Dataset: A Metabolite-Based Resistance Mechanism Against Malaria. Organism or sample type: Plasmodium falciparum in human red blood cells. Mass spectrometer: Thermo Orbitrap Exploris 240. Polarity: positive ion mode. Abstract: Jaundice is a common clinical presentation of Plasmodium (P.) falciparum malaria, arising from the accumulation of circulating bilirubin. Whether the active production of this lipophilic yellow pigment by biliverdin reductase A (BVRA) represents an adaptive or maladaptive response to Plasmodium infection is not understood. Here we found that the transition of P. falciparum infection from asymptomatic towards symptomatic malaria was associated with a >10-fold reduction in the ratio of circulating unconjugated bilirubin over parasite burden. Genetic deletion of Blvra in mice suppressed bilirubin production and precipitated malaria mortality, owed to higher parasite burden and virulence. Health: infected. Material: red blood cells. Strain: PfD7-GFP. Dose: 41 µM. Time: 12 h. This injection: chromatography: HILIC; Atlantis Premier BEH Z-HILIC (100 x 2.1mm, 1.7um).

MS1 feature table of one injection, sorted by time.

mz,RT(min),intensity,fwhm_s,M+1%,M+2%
287.8885,0.04,1.3e5,3,-,-
74.0977,0.04,9.3e4,5,-,-
115.1228,0.04,8.8e4,3,-,-
74.0952,0.04,8.0e4,4,-,-
98.5118,0.04,7.9e4,3,-,-
393.3385,0.15,9.1e4,38,23,-
194.1172,0.17,1.6e5,49,-,-
139.9877,0.17,4.6e4,31,-,-
226.0118,0.18,5.1e4,27,-,-
171.1489,0.34,2.6e5,56,-,-
259.1226,0.41,5.6e4,42,24,-
680.4792,0.72,4.2e5,5,32,-
663.4524,0.72,2.3e5,5,39,11
554.1750,0.72,1.7e5,5,45,-
628.1937,0.72,1.6e5,5,47,-
707.4898,0.72,1.2e5,5,62,-
721.5055,0.72,1.0e5,5,53,-
702.2124,0.72,8.6e4,4,61,-
563.0682,0.72,5.3e4,4,73,-
371.1005,0.72,4.7e4,4,-,-
403.2321,0.74,4.7e5,5,21,-
659.4805,0.74,4.1e5,5,70,-
593.4413,0.74,4.0e5,5,53,-
448.2899,0.74,4.0e5,5,24,-
637.4673,0.74,4.0e5,5,83,-
615.4542,0.74,3.7e5,5,72,-
703.5065,0.74,3.4e5,5,70,-
681.4955,0.74,3.1e5,4,98,-
645.4648,0.74,3.0e5,5,75,-
425.2140,0.74,2.8e5,5,19,-
667.4779,0.74,2.7e5,5,66,-
571.4281,0.74,2.7e5,5,66,-
725.5197,0.74,2.4e5,5,76,-
689.4908,0.74,2.0e5,5,87,-
549.4151,0.74,1.9e5,5,67,-
747.5328,0.74,1.8e5,5,91,-
711.5037,0.74,1.6e5,5,89,-
441.1880,0.74,1.6e5,5,-,-
513.3863,0.74,1.5e5,5,72,-
769.5457,0.74,1.2e5,5,72,-
491.3734,0.74,1.1e5,5,69,-
750.4058,0.74,1.1e5,5,50,46
548.3926,0.74,7.9e4,4,69,-
791.5584,0.74,7.0e4,5,77,-
505.3888,0.74,6.7e4,5,-,-
361.2216,0.74,6.3e4,4,-,-
533.7171,0.74,5.7e4,5,88,-
813.5719,0.74,4.8e4,4,95,-
469.3604,0.74,4.5e4,4,-,-
777.5428,0.74,4.4e4,4,-,-
394.3522,0.75,4.7e5,5,22,-
584.2620,0.75,4.4e5,5,-,-
623.4517,0.75,3.6e5,5,78,-
601.4387,0.75,3.5e5,5,77,-
579.4256,0.75,3.2e5,5,54,-
424.3627,0.75,3.0e5,5,22,-
557.4126,0.75,2.9e5,5,67,-
333.2995,0.75,2.8e5,5,18,-
438.3783,0.75,2.6e5,7,24,-
535.3995,0.75,2.1e5,5,75,-
378.3573,0.75,1.9e5,5,-,-
468.3887,0.75,1.9e5,6,28,-
493.3527,0.75,1.5e5,5,43,-
542.3891,0.75,1.5e5,5,47,-
512.4149,0.75,1.4e5,7,29,-
527.4019,0.75,1.4e5,5,65,-
471.3397,0.75,1.3e5,5,52,-
556.4411,0.75,1.3e5,6,31,-
733.5171,0.75,1.2e5,5,76,-
600.4672,0.75,1.2e5,5,31,-
364.3416,0.75,1.1e5,7,-,-
559.3916,0.75,1.1e5,5,100,-
463.3422,0.75,1.1e5,5,40,-
644.4935,0.75,9.2e4,5,38,-
492.3631,0.75,9.2e4,5,44,-
406.2794,0.75,9.1e4,5,-,-
603.4179,0.75,8.7e4,5,-,-
755.5301,0.75,8.7e4,5,79,-
319.2838,0.75,8.5e4,7,-,-
732.5454,0.75,8.1e4,5,-,-
377.3258,0.75,8.0e4,5,-,-
688.5194,0.75,7.9e4,5,-,-
507.3683,0.75,7.8e4,5,56,-
485.3555,0.75,7.6e4,5,54,-
514.3761,0.75,7.4e4,5,81,-
470.3498,0.75,7.2e4,5,-,-
363.3099,0.75,7.0e4,6,-,-
600.4308,0.75,6.6e4,5,-,-
536.3890,0.75,6.3e4,6,-,-
614.4827,0.75,6.0e4,7,-,-
580.4151,0.75,5.2e4,4,-,-
524.3605,0.75,5.2e4,4,-,-
558.4020,0.75,5.1e4,5,-,-
558.1508,0.75,5.0e4,4,-,-
521.3839,0.75,4.9e4,4,-,-
776.5714,0.75,4.9e4,4,-,-
336.3104,0.77,3.4e5,5,19,-
558.4200,0.77,3.0e5,5,26,-
380.3365,0.77,2.8e5,5,26,-
308.2791,0.77,2.7e5,5,-,-
537.3789,0.77,1.4e5,5,42,-
291.2527,0.77,1.4e5,5,-,-
484.3473,0.77,1.3e5,5,-,-
426.3055,0.77,1.3e5,6,30,-
515.3658,0.77,1.2e5,6,83,-
296.2579,0.77,1.2e5,6,-,-
498.3630,0.77,1.1e5,5,-,-
449.3264,0.77,1.1e5,5,40,-
581.4049,0.77,1.0e5,5,51,-
274.1461,0.77,8.3e4,6,-,-
396.3314,0.77,8.3e4,5,-,-
298.2736,0.77,7.2e4,9,-,-
322.2947,0.77,6.7e4,4,-,-
301.1542,0.77,6.6e4,5,-,-
556.4050,0.77,6.5e4,5,-,-
352.3053,0.77,6.3e4,7,-,-
529.3812,0.77,5.9e4,6,-,-
625.4310,0.77,5.6e4,5,-,-
280.2631,0.77,5.4e4,6,-,-
267.1716,0.77,4.8e4,12,-,-
396.2950,0.77,4.6e4,5,-,-
412.2900,0.77,4.5e4,6,-,-
341.3156,0.77,4.4e4,4,-,-
440.3575,0.77,4.4e4,5,-,-
322.2583,0.78,4.1e5,5,21,-
299.1824,0.78,2.2e5,5,-,-
368.2637,0.78,2.1e5,6,-,-
432.2375,0.78,1.9e5,5,22,-
343.1283,0.78,1.5e5,5,-,-
440.3211,0.78,1.3e5,5,43,-
315.1563,0.78,1.2e5,4,-,-
208.0965,0.78,1.1e5,5,-,-
661.1552,0.78,9.4e4,6,-,-
359.1593,0.78,8.8e4,6,-,-
460.2685,0.78,8.0e4,5,-,-
200.2006,0.78,6.3e4,5,-,-
615.2438,0.78,6.2e4,9,-,-
352.2688,0.78,6.1e4,6,-,-
387.2023,0.78,5.3e4,4,-,-
366.2844,0.78,5.2e4,4,-,-
272.2581,0.78,5.1e4,5,-,-
368.3001,0.78,4.4e4,5,-,-
456.3523,0.78,4.3e4,4,-,-
254.1020,0.80,3.6e5,6,-,-
269.1281,0.80,3.1e5,5,-,-
382.2794,0.80,2.8e5,5,-,-
547.2179,0.80,2.5e5,6,25,-
625.1776,0.80,1.8e5,6,36,54
178.0860,0.80,1.7e5,4,-,-
271.1073,0.80,1.4e5,4,-,-
293.1955,0.80,1.3e5,5,-,-
338.2533,0.80,9.6e4,7,-,-
629.1728,0.80,7.1e4,6,-,-
387.1798,0.80,6.9e4,5,-,-
425.3099,0.80,6.5e4,4,-,-
340.2688,0.80,5.7e4,5,-,-
308.2427,0.80,5.4e4,4,-,-
256.2268,0.80,5.3e4,8,-,-
172.1693,0.80,5.1e4,5,-,-
332.1317,0.80,4.8e4,4,-,-
324.2012,0.80,4.7e4,6,-,-
314.2322,0.80,4.6e4,5,-,-
324.2376,0.81,2.5e5,5,-,-
392.2175,0.81,2.3e5,4,-,-
369.1415,0.81,1.6e5,5,-,-
255.1124,0.81,1.6e5,7,-,-
404.2062,0.81,1.5e5,6,40,-
310.2220,0.81,1.1e5,7,-,-
391.1858,0.81,1.1e5,6,-,-
285.1229,0.81,9.9e4,6,-,-
354.2481,0.81,7.8e4,7,-,-
385.1154,0.81,7.7e4,7,-,-
611.2488,0.81,6.1e4,6,-,-
198.1121,0.81,5.9e4,5,-,-
283.1072,0.81,5.5e4,7,-,-
421.1963,0.81,5.4e4,4,-,-
389.1702,0.81,5.3e4,6,-,-
428.3212,0.81,4.8e4,5,-,-
360.2013,0.81,4.6e4,5,-,-
258.1696,0.81,4.6e4,4,-,-
344.2425,0.81,4.4e4,7,-,-
178.1223,0.81,4.4e4,7,-,-
99.0995,0.83,4.8e5,7,-,-
665.2442,0.83,4.3e5,6,37,-
214.1798,0.83,3.2e5,5,-,-
375.1544,0.83,3.0e5,7,19,-
82.0649,0.83,2.8e5,7,-,-
182.1536,0.83,2.3e5,3,-,-
240.0863,0.83,1.7e5,7,-,-
389.2503,0.83,1.2e5,4,-,-
242.2839,0.83,1.1e5,6,-,-
227.1275,0.83,9.7e4,5,-,-
244.1540,0.83,9.6e4,6,-,-
412.3263,0.83,9.6e4,6,-,-
376.1747,0.83,7.2e4,4,-,-
274.1646,0.83,6.4e4,5,-,-
73.0646,0.83,6.1e4,4,-,-
340.2324,0.83,5.9e4,7,-,-
303.1335,0.83,5.8e4,7,-,-
478.1965,0.83,5.2e4,5,-,-
